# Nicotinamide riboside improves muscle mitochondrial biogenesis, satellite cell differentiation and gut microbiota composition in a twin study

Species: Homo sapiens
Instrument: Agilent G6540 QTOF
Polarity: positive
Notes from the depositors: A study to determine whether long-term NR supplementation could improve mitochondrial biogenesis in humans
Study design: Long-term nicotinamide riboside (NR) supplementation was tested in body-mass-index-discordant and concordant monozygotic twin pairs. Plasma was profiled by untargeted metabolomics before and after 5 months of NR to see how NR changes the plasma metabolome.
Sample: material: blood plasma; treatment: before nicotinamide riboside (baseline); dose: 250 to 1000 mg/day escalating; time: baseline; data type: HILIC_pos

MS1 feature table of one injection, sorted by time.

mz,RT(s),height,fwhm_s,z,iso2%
146.080,632,4.0e2,23,-,-
236.150,632,5.1e2,13,-,-
166.121,632,4.2e2,10,-,-
358.365,633,4.3e2,6,-,-
168.123,634,2.0e3,21,-,-
336.323,634,5.7e2,18,-,-
428.338,634,5.2e2,14,-,-
185.126,634,4.6e2,6,-,-
126.110,634,4.0e2,5,-,-
193.931,634,4.0e2,6,-,-
113.132,634,5.6e2,6,-,-
133.084,635,5.2e2,10,-,-
664.452,636,6.1e2,4,-,-
112.039,636,5.6e2,6,-,-
90.935,636,5.2e2,4,-,-
142.097,636,7.2e2,15,-,-
203.064,636,6.4e2,7,-,-
310.232,636,3.9e2,7,-,-
182.137,637,4.7e2,18,-,-
226.182,637,3.9e2,4,-,-
281.196,637,8.9e2,21,-,-
155.081,637,6.3e2,9,-,-
143.117,637,5.1e2,11,-,-
197.127,638,5.0e2,4,-,-
152.118,639,1.2e3,18,-,-
227.175,639,6.1e2,6,-,-
272.231,639,5.3e2,4,-,-
113.070,639,3.7e2,4,-,-
394.165,639,1.3e3,36,-,-
295.212,639,1.1e3,20,-,-
256.176,639,9.4e2,7,-,-
111.055,639,6.5e2,4,-,-
312.239,639,6.3e2,12,-,-
237.232,639,6.3e2,7,-,-
316.322,639,4.5e2,16,-,-
178.106,639,4.4e2,4,-,-
109.076,640,1.3e3,27,-,-
239.149,640,1.2e3,19,-,-
288.290,640,1.1e3,4,-,-
208.131,640,5.9e2,6,-,-
